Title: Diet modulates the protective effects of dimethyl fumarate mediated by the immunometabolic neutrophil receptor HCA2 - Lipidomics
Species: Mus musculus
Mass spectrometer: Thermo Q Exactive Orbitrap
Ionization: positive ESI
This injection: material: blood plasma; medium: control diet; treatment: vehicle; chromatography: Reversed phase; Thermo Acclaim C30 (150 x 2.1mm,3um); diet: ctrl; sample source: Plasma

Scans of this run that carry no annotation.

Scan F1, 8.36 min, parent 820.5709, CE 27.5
|M/Z|norm. int. (%)|
|:-:|:-:|
|184.0739|100|
|91.9511|8|
|86.0968|5|
|198.0894|4|

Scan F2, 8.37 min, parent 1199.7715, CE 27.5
|M/Z|norm. int. (%)|
|:-:|:-:|
|91.9514|100|
|1199.7820|49|
|1156.0767|43|
|191.1031|40|

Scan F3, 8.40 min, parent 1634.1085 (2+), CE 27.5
|M/Z|norm. int. (%)|
|:-:|:-:|
|645.4878|100|
|769.4807|57|
|828.5542|51|
|623.5049|8|
|513.2397|2|

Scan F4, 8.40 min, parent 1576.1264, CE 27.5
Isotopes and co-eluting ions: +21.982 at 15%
|M/Z|norm. int. (%)|
|:-:|:-:|
|184.0740|100|
|125.0003|3|
|806.5793|2|
|770.5784|2|

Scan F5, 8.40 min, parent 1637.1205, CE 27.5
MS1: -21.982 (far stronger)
|M/Z|norm. int. (%)|
|:-:|:-:|
|184.0740|100|
|646.4912|71|
|645.4871|59|
|647.4960|37|
|770.4844|25|
|146.9823|23|
|771.4875|15|
|769.4769|14|
|829.5610|12|
|830.5664|10|

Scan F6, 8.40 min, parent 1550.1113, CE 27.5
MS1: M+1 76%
|M/Z|norm. int. (%)|
|:-:|:-:|
|184.0740|100|
|806.5757|3|
|124.9999|3|
|744.5682|2|

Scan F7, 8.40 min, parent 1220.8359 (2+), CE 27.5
|M/Z|norm. int. (%)|
|:-:|:-:|
|184.0740|100|
|645.4874|52|
|769.4834|23|
|828.5519|15|
|646.4916|14|
|770.4875|8|
|806.5752|8|
|1932.8274|7|
|623.5117|7|
|789.4045|6|

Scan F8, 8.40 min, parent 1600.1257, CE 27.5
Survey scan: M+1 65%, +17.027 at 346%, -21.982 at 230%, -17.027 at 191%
|M/Z|norm. int. (%)|
|:-:|:-:|
|184.0739|100|
|645.4941|15|
|769.4893|10|
|146.9815|9|
|989.8773|6|
|1222.0642|6|
|666.4951|6|
|766.2916|5|
|261.8913|4|
|305.5070|4|

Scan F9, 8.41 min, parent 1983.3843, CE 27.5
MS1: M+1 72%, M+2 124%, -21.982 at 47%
|M/Z|norm. int. (%)|
|:-:|:-:|
|184.0739|100|
|550.3329|16|
|478.3334|16|
|778.6309|11|
|916.3530|10|
|670.8992|9|
|900.1192|9|
|641.4420|8|
|198.0898|7|
|184.0979|6|

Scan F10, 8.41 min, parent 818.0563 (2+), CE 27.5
|M/Z|norm. int. (%)|
|:-:|:-:|
|184.0739|100|
|185.0769|11|
|454.0996|3|
|124.9998|3|
|345.5660|3|
|247.0139|3|
|186.2269|3|
|125.5332|2|
|172.0815|2|

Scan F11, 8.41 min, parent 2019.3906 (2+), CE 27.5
|M/Z|norm. int. (%)|
|:-:|:-:|
|645.4884|100|
|828.5529|78|
|769.4811|57|
|807.5812|32|
|806.5754|27|
|2703.6699|25|
|646.5002|23|
|609.4847|21|
|2670.8879|19|
|1750.7557|18|

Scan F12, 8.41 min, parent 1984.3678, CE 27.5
|M/Z|norm. int. (%)|
|:-:|:-:|
|184.0740|100|
|198.0903|10|
|478.3322|10|
|507.9793|10|
|550.3356|7|
|699.0348|6|
|543.5699|6|
|734.3707|6|
|507.9122|6|
|688.1266|5|
